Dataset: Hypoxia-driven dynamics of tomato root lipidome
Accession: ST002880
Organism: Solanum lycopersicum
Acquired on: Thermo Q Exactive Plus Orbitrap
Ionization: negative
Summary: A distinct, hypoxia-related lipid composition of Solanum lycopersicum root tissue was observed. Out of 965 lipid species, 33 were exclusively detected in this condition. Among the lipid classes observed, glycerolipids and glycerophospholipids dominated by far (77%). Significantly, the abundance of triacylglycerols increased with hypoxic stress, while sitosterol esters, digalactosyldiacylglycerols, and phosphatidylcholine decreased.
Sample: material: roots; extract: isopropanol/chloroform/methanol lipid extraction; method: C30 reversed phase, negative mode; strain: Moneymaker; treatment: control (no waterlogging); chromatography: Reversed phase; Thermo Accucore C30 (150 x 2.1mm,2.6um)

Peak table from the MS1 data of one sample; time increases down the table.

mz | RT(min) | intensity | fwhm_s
334.8547 | 24.17 | 1.2e5 | 23
199.8504 | 24.17 | 9.2e4 | 20
160.8916 | 24.17 | 7.2e4 | 23
260.8990 | 24.17 | 6.8e4 | 21
144.9162 | 24.17 | 6.7e4 | 20
128.9273 | 24.17 | 6.5e4 | 16
114.9327 | 24.19 | 4.4e5 | 23
200.8582 | 24.19 | 4.3e5 | 22
101.9323 | 24.19 | 3.6e5 | 14
330.8570 | 24.19 | 1.1e5 | 19
274.8958 | 24.19 | 1.1e5 | 19
338.8576 | 24.19 | 7.6e4 | 19
271.0160 | 24.20 | 1.5e5 | 22
148.9177 | 24.20 | 1.4e5 | 149
433.3688 | 24.20 | 1.2e5 | 26
160.9900 | 24.20 | 7.8e4 | 23
335.8561 | 24.20 | 7.6e4 | 22
117.9177 | 24.21 | 3.3e5 | 4
112.9450 | 24.21 | 2.1e5 | 14
158.9091 | 24.21 | 7.6e4 | 8
317.0059 | 24.22 | 8.6e4 | 21
112.9465 | 24.23 | 1.5e5 | 6
112.9804 | 24.25 | 1.9e5 | 14
158.9898 | 24.25 | 8.3e4 | 11
158.9815 | 24.26 | 7.5e4 | 6
112.9806 | 24.30 | 2.0e5 | 8
752.6778 | 24.33 | 1.6e5 | 7
103.0386 | 24.33 | 1.3e5 | 32
117.9350 | 24.33 | 4.2e5 | 9
113.0237 | 24.33 | 1.4e5 | 3
885.6829 | 24.38 | 6.0e5 | 7
146.9222 | 24.39 | 2.2e5 | 42
113.0225 | 24.39 | 1.6e5 | 4
113.9249 | 24.39 | 1.5e5 | 4
117.9177 | 24.42 | 1.1e5 | 5
103.0386 | 24.43 | 1.2e5 | 7
859.6672 | 24.45 | 2.1e5 | 7
117.9350 | 24.47 | 5.8e5 | 4
160.9173 | 24.48 | 2.5e5 | 5
113.0237 | 24.48 | 1.9e5 | 8
134.8934 | 24.50 | 5.7e5 | 4
113.0226 | 24.50 | 2.4e5 | 4
159.0388 | 24.50 | 7.2e4 | 9
158.9809 | 24.52 | 7.1e4 | 11
112.9808 | 24.53 | 1.9e5 | 12
160.8916 | 24.53 | 7.6e4 | 32
115.9158 | 24.53 | 7.0e4 | 8
101.9323 | 24.56 | 3.3e5 | 11
174.9552 | 24.56 | 3.0e5 | 284
130.9277 | 24.56 | 1.9e5 | 12
334.8547 | 24.56 | 1.3e5 | 33
158.9897 | 24.56 | 9.5e4 | 37
740.6779 | 24.56 | 9.4e4 | 7
317.0058 | 24.56 | 8.5e4 | 9
158.9675 | 24.56 | 8.0e4 | 21
101.9227 | 24.56 | 7.5e4 | 36
113.9249 | 24.58 | 5.8e5 | 13
200.8582 | 24.58 | 4.5e5 | 32
142.9278 | 24.58 | 4.4e5 | 12
118.9228 | 24.58 | 4.3e5 | 8
213.9101 | 24.58 | 3.3e5 | 32
259.9006 | 24.58 | 2.7e5 | 32
112.9802 | 24.58 | 2.2e5 | 15
336.8556 | 24.58 | 1.8e5 | 32
134.9205 | 24.58 | 9.7e4 | 9
260.8991 | 24.58 | 8.2e4 | 23
102.9305 | 24.58 | 8.1e4 | 11
148.9379 | 24.58 | 6.7e4 | 107
114.9327 | 24.60 | 3.6e5 | 36
117.9177 | 24.60 | 3.2e5 | 12
112.9457 | 24.60 | 2.2e5 | 13
210.9159 | 24.60 | 1.9e5 | 32
145.9300 | 24.60 | 1.3e5 | 34
333.8560 | 24.60 | 1.3e5 | 33
274.8958 | 24.60 | 1.1e5 | 32
158.9095 | 24.60 | 7.6e4 | 10
158.9813 | 24.60 | 7.3e4 | 23
131.9144 | 24.61 | 1.8e5 | 36
256.9063 | 24.61 | 1.4e5 | 32
228.9937 | 24.61 | 8.2e4 | 427
100.9245 | 24.65 | 2.1e5 | 3
157.0496 | 24.65 | 7.0e4 | 371
973.7479 | 24.65 | 6.6e4 | 6
113.0235 | 24.68 | 2.5e5 | 4
332.8550 | 24.73 | 7.3e4 | 22
100.9245 | 24.74 | 2.7e5 | 11
627.5723 | 24.74 | 2.5e5 | 9
130.9277 | 24.74 | 2.0e5 | 13
112.9460 | 24.74 | 2.0e5 | 3
118.9351 | 24.74 | 1.2e5 | 35
134.9205 | 24.74 | 1.1e5 | 3
338.8576 | 24.74 | 7.5e4 | 23
115.9606 | 24.74 | 6.8e4 | 15
117.9177 | 24.75 | 2.9e5 | 6
201.8584 | 24.76 | 1.1e5 | 32
127.0387 | 24.76 | 6.7e4 | 29
112.9800 | 24.77 | 2.2e5 | 13
330.8570 | 24.77 | 9.7e4 | 32
199.8503 | 24.77 | 7.7e4 | 24
160.9900 | 24.77 | 7.5e4 | 31
133.9223 | 24.79 | 4.3e5 | 34
160.9173 | 24.79 | 3.8e5 | 31
117.9177 | 24.79 | 3.2e5 | 16
113.0225 | 24.79 | 2.3e5 | 6
335.8560 | 24.79 | 1.0e5 | 32
115.9158 | 24.79 | 7.3e4 | 8
112.9451 | 24.80 | 2.1e5 | 9
134.9205 | 24.80 | 1.1e5 | 7
115.9151 | 24.80 | 7.8e4 | 15
115.9227 | 24.80 | 7.3e4 | 26
158.9687 | 24.80 | 6.9e4 | 15
101.9323 | 24.82 | 2.9e5 | 21
228.9054 | 24.82 | 2.3e5 | 34
113.9875 | 24.86 | 5.9e5 | 4
885.6830 | 24.87 | 3.1e5 | 6
146.9222 | 24.87 | 1.9e5 | 24
873.6829 | 24.87 | 9.3e4 | 6
299.9191 | 24.87 | 7.3e4 | 33
112.9805 | 24.89 | 2.2e5 | 17
112.9801 | 24.92 | 1.9e5 | 21
294.9503 | 24.92 | 1.7e5 | 17
197.9625 | 24.92 | 1.4e5 | 14
134.8934 | 24.94 | 6.1e5 | 9
113.9248 | 24.94 | 4.3e5 | 4
248.9603 | 24.94 | 4.0e5 | 14
113.0227 | 24.94 | 2.4e5 | 7
271.0160 | 24.94 | 2.2e5 | 30
280.8983 | 24.94 | 1.7e5 | 6
214.9087 | 24.94 | 9.7e4 | 32
290.8656 | 24.94 | 7.9e4 | 22
112.9809 | 24.95 | 1.9e5 | 10
227.9815 | 24.95 | 9.3e4 | 31
115.9155 | 24.95 | 6.7e4 | 9
130.9277 | 24.97 | 1.5e5 | 6
754.6930 | 24.97 | 7.0e4 | 5
146.9223 | 25.00 | 2.2e5 | 16
113.0241 | 25.03 | 1.1e5 | 4
722.4713 | 25.06 | 7.4e4 | 8
868.6804 | 25.07 | 8.1e4 | 6
113.9249 | 25.11 | 2.6e5 | 5
216.8533 | 25.11 | 2.4e5 | 17
112.9457 | 25.11 | 1.9e5 | 4
239.0595 | 25.11 | 1.0e5 | 5
313.0787 | 25.11 | 6.6e4 | 5
116.9196 | 25.12 | 5.5e5 | 3
899.6986 | 25.18 | 1.5e5 | 6
208.8482 | 25.18 | 6.6e4 | 11
222.8778 | 25.20 | 3.1e5 | 10
220.8770 | 25.20 | 2.3e5 | 10
216.8791 | 25.20 | 1.9e5 | 10
184.8890 | 25.20 | 7.2e4 | 9
113.9249 | 25.22 | 4.0e5 | 10
187.8880 | 25.22 | 7.5e4 | 10
117.9177 | 25.24 | 2.6e5 | 13
146.9222 | 25.24 | 1.8e5 | 27
158.9896 | 25.24 | 7.7e4 | 15
113.0229 | 25.27 | 2.4e5 | 11
294.9503 | 25.27 | 1.7e5 | 12
887.6986 | 25.31 | 4.2e5 | 6
113.9249 | 25.31 | 3.5e5 | 3
112.9801 | 25.31 | 2.4e5 | 15
856.6803 | 25.31 | 9.0e4 | 4
731.6347 | 25.31 | 8.9e4 | 6
639.5725 | 25.31 | 8.5e4 | 7
158.9674 | 25.31 | 6.9e4 | 21
112.9450 | 25.33 | 1.9e5 | 3
117.9177 | 25.35 | 2.1e5 | 3
158.9897 | 25.35 | 9.3e4 | 23
113.9248 | 25.36 | 3.6e5 | 3
212.8491 | 25.38 | 1.0e5 | 33
667.6039 | 25.38 | 1.7e5 | 7
112.9806 | 25.41 | 2.4e5 | 17
112.9460 | 25.41 | 2.0e5 | 8
113.0229 | 25.46 | 2.6e5 | 10
333.8560 | 25.46 | 1.4e5 | 25
334.8547 | 25.46 | 1.4e5 | 26
159.0387 | 25.46 | 6.5e4 | 19
113.9249 | 25.47 | 4.2e5 | 17
114.9327 | 25.47 | 3.0e5 | 123
101.9323 | 25.47 | 2.7e5 | 33
117.9177 | 25.47 | 2.7e5 | 12
336.8557 | 25.47 | 1.9e5 | 17
130.9277 | 25.47 | 1.5e5 | 28
197.9625 | 25.47 | 1.3e5 | 11
317.0059 | 25.47 | 7.5e4 | 21
338.8577 | 25.47 | 7.5e4 | 25
115.9151 | 25.47 | 7.1e4 | 10
102.9305 | 25.47 | 6.8e4 | 12
332.8551 | 25.47 | 6.6e4 | 25
158.9678 | 25.47 | 6.5e4 | 11
271.0161 | 25.48 | 2.7e5 | 25
112.9805 | 25.48 | 2.3e5 | 12
210.9159 | 25.48 | 1.8e5 | 24
280.8984 | 25.48 | 1.5e5 | 10
259.9007 | 25.49 | 2.2e5 | 25
112.9447 | 25.49 | 1.9e5 | 8
214.9088 | 25.49 | 9.1e4 | 24
200.8582 | 25.50 | 4.1e5 | 25
213.9102 | 25.50 | 3.4e5 | 24
274.8959 | 25.50 | 1.1e5 | 23
290.8658 | 25.50 | 7.9e4 | 26
335.8561 | 25.50 | 7.8e4 | 18
248.9603 | 25.52 | 5.2e5 | 10
118.9228 | 25.52 | 3.7e5 | 8
100.9245 | 25.52 | 2.1e5 | 69
256.9063 | 25.52 | 1.1e5 | 25
201.8584 | 25.52 | 9.1e4 | 25
199.8504 | 25.52 | 7.2e4 | 14
113.0237 | 25.53 | 2.0e5 | 4
112.9462 | 25.53 | 1.8e5 | 3
330.8570 | 25.53 | 1.1e5 | 25
112.9805 | 25.58 | 2.3e5 | 11
113.0227 | 25.59 | 2.5e5 | 6
112.9449 | 25.62 | 2.1e5 | 9
882.6961 | 25.62 | 1.2e5 | 6
116.9196 | 25.63 | 5.1e5 | 3
117.9352 | 25.64 | 3.7e5 | 4
146.9223 | 25.66 | 1.6e5 | 6
913.7142 | 25.68 | 4.2e5 | 5
116.9196 | 25.70 | 5.6e5 | 2
112.9446 | 25.70 | 1.6e5 | 4
693.6195 | 25.70 | 8.8e4 | 6
113.0233 | 25.71 | 2.3e5 | 4
112.9808 | 25.73 | 1.7e5 | 6
887.6985 | 25.73 | 1.3e5 | 6
113.9249 | 25.77 | 3.7e5 | 12
112.9453 | 25.77 | 2.3e5 | 24
112.9803 | 25.77 | 2.3e5 | 17
117.9177 | 25.77 | 2.2e5 | 18
112.9805 | 25.77 | 2.2e5 | 11
134.9205 | 25.77 | 7.5e4 | 21
200.8582 | 25.80 | 3.4e5 | 55
259.9007 | 25.80 | 2.0e5 | 24
131.9144 | 25.80 | 1.6e5 | 63
239.0596 | 25.84 | 8.1e4 | 6
216.8792 | 25.87 | 2.7e5 | 12
221.8784 | 25.87 | 1.7e5 | 16
222.8778 | 25.89 | 4.4e5 | 13
146.9222 | 25.89 | 2.0e5 | 14
224.8799 | 25.89 | 1.8e5 | 13
218.8775 | 25.89 | 1.7e5 | 14
341.8574 | 25.89 | 9.9e4 | 16
188.8870 | 25.89 | 9.1e4 | 17
160.8916 | 25.89 | 8.2e4 | 12
190.8586 | 25.89 | 8.0e4 | 12
271.0161 | 25.91 | 5.8e5 | 14
149.9358 | 25.91 | 5.3e5 | 124
197.9625 | 25.91 | 4.0e5 | 11
220.8770 | 25.91 | 3.2e5 | 12
219.8782 | 25.91 | 2.8e5 | 13
190.8876 | 25.91 | 1.5e5 | 17
184.8890 | 25.91 | 1.0e5 | 15
342.8549 | 25.91 | 9.8e4 | 20
187.8880 | 25.91 | 9.0e4 | 15
146.9648 | 25.91 | 8.8e4 | 12
163.8393 | 25.91 | 6.8e4 | 8
165.8364 | 25.91 | 6.7e4 | 9
183.8971 | 25.91 | 6.6e4 | 11
113.9249 | 25.92 | 3.1e5 | 4
113.0224 | 25.95 | 2.3e5 | 7
146.9222 | 25.95 | 1.6e5 | 42
317.0059 | 25.95 | 9.7e4 | 20
280.8984 | 25.97 | 3.8e5 | 9
294.9503 | 25.97 | 3.7e5 | 10
261.9142 | 25.97 | 2.3e5 | 26
243.9530 | 25.97 | 1.2e5 | 12
913.7142 | 26.03 | 2.3e5 | 5
117.9177 | 26.03 | 1.9e5 | 4
113.0233 | 26.05 | 2.6e5 | 7
113.9248 | 26.06 | 3.2e5 | 4
112.9802 | 26.06 | 2.5e5 | 16
112.9462 | 26.11 | 1.9e5 | 8
239.0595 | 26.11 | 7.7e4 | 5
113.0227 | 26.17 | 1.8e5 | 6
134.9206 | 26.17 | 6.9e4 | 20
112.9449 | 26.21 | 2.1e5 | 6
927.7299 | 26.25 | 1.8e5 | 9
113.0230 | 26.29 | 2.6e5 | 6
112.9802 | 26.29 | 2.4e5 | 28
138.0185 | 26.29 | 1.7e5 | 184
182.9878 | 26.29 | 1.2e5 | 429
915.7301 | 26.33 | 2.2e5 | 6
113.9249 | 26.36 | 3.4e5 | 15
150.8885 | 26.38 | 8.5e4 | 18
134.9205 | 26.38 | 7.0e4 | 26
112.9458 | 26.40 | 2.2e5 | 5
117.9177 | 26.40 | 2.1e5 | 54
112.9805 | 26.40 | 2.0e5 | 11
113.0240 | 26.40 | 1.5e5 | 6
256.9063 | 26.40 | 9.2e4 | 21
201.8584 | 26.40 | 8.6e4 | 47
274.8959 | 26.40 | 8.4e4 | 17
338.8577 | 26.40 | 8.0e4 | 34
260.8992 | 26.42 | 7.5e4 | 10
280.8984 | 26.46 | 3.8e5 | 13
927.7302 | 26.48 | 1.0e5 | 6
113.9249 | 26.53 | 2.5e5 | 3
113.0239 | 26.53 | 1.3e5 | 4
799.6982 | 26.53 | 7.8e4 | 6
293.0492 | 26.55 | 8.3e4 | 9
190.8876 | 26.57 | 1.3e5 | 15
239.0595 | 26.57 | 1.3e5 | 4
190.8586 | 26.57 | 1.2e5 | 11
260.9163 | 26.57 | 1.1e5 | 161
163.8393 | 26.57 | 1.0e5 | 11
165.8364 | 26.57 | 1.0e5 | 11
313.0787 | 26.57 | 7.5e4 | 6
154.9726 | 26.57 | 7.4e4 | 11
160.8916 | 26.57 | 7.1e4 | 29
146.9648 | 26.58 | 1.3e5 | 11
241.8564 | 26.58 | 8.0e4 | 12
170.8324 | 26.58 | 7.6e4 | 11
192.8558 | 26.58 | 7.1e4 | 12
113.0226 | 26.63 | 2.2e5 | 7
146.9220 | 26.65 | 1.2e5 | 4
683.6352 | 26.65 | 2.1e5 | 5
112.9800 | 26.66 | 2.3e5 | 19
112.9450 | 26.66 | 2.2e5 | 8
158.9898 | 26.66 | 8.5e4 | 188
915.7301 | 26.68 | 3.1e5 | 6
113.9249 | 26.69 | 2.9e5 | 11
113.0228 | 26.72 | 2.5e5 | 6
335.8562 | 26.74 | 1.0e5 | 26
929.7460 | 26.76 | 1.2e5 | 6
280.8984 | 26.79 | 4.0e5 | 7
163.8394 | 26.81 | 6.5e4 | 8
113.0228 | 26.88 | 2.8e5 | 3
112.9802 | 26.88 | 2.5e5 | 27
941.7454 | 26.90 | 4.6e5 | 5
112.9463 | 26.91 | 1.9e5 | 3
929.7458 | 26.91 | 1.5e5 | 4
113.9249 | 26.93 | 2.9e5 | 15
145.0859 | 26.96 | 7.9e4 | 649
142.9278 | 26.97 | 2.5e5 | 49
336.8557 | 26.97 | 2.0e5 | 23
134.9206 | 26.97 | 7.7e4 | 10
133.9224 | 26.99 | 2.8e5 | 205
130.9278 | 26.99 | 1.3e5 | 154
274.8959 | 26.99 | 1.1e5 | 14
955.7612 | 27.03 | 4.4e5 | 8
146.9222 | 27.04 | 1.5e5 | 38
154.9726 | 27.07 | 1.2e5 | 21
170.8323 | 27.07 | 1.1e5 | 8
163.8394 | 27.07 | 8.2e4 | 6
165.8363 | 27.07 | 7.7e4 | 8
929.7456 | 27.09 | 1.4e5 | 6
190.8586 | 27.09 | 1.0e5 | 23
239.0596 | 27.09 | 9.3e4 | 5
192.8558 | 27.09 | 7.3e4 | 9
943.7612 | 27.13 | 5.7e5 | 6
113.0236 | 27.13 | 2.3e5 | 5
112.9801 | 27.22 | 2.2e5 | 20
113.9249 | 27.23 | 2.8e5 | 10
955.7612 | 27.25 | 4.3e5 | 5
146.9648 | 27.27 | 1.2e5 | 8
280.8984 | 27.29 | 4.4e5 | 10
113.0229 | 27.29 | 2.2e5 | 11
943.7613 | 27.29 | 1.1e5 | 6
384.9356 | 27.32 | 6.9e4 | 9
711.6665 | 27.34 | 2.0e5 | 6
113.0232 | 27.41 | 2.3e5 | 3
943.7611 | 27.43 | 3.4e5 | 4
113.0228 | 27.48 | 2.5e5 | 4
957.7768 | 27.49 | 3.9e5 | 6
112.9805 | 27.52 | 2.4e5 | 33
100.9245 | 27.52 | 1.8e5 | 22
113.9249 | 27.54 | 2.5e5 | 17
112.9875 | 27.54 | 2.1e5 | 18
146.9223 | 27.56 | 1.1e5 | 35
127.0387 | 27.56 | 7.4e4 | 276
969.7768 | 27.58 | 4.5e5 | 6
725.6823 | 27.62 | 4.4e5 | 5
983.7923 | 27.71 | 1.7e5 | 8
226.9630 | 27.73 | 9.5e4 | 130
165.8364 | 27.73 | 8.3e4 | 8
281.8982 | 27.73 | 7.3e4 | 10
251.8852 | 27.73 | 7.1e4 | 102
113.0229 | 27.76 | 2.5e5 | 15
112.9445 | 27.78 | 1.7e5 | 17
971.7926 | 27.81 | 5.2e5 | 5
112.9805 | 27.83 | 2.0e5 | 28
112.9458 | 27.85 | 2.2e5 | 8
739.6978 | 27.89 | 2.0e5 | 5
117.9177 | 27.92 | 1.9e5 | 171
113.9249 | 27.94 | 2.9e5 | 32
113.0229 | 27.94 | 2.5e5 | 35
134.9205 | 27.94 | 6.9e4 | 23
112.9809 | 27.96 | 1.9e5 | 17
997.8083 | 28.02 | 1.0e5 | 6
971.7933 | 28.04 | 6.9e4 | 6
116.9197 | 28.06 | 5.6e5 | 9
112.9802 | 28.06 | 2.3e5 | 39
985.8083 | 28.07 | 1.0e5 | 7
112.9460 | 28.10 | 1.8e5 | 10
753.7135 | 28.15 | 1.8e5 | 7
142.9278 | 28.19 | 2.4e5 | 57
117.9350 | 28.24 | 5.8e5 | 168
210.9159 | 28.24 | 2.3e5 | 156
100.9245 | 28.24 | 1.8e5 | 157
144.0267 | 28.24 | 1.3e5 | 14
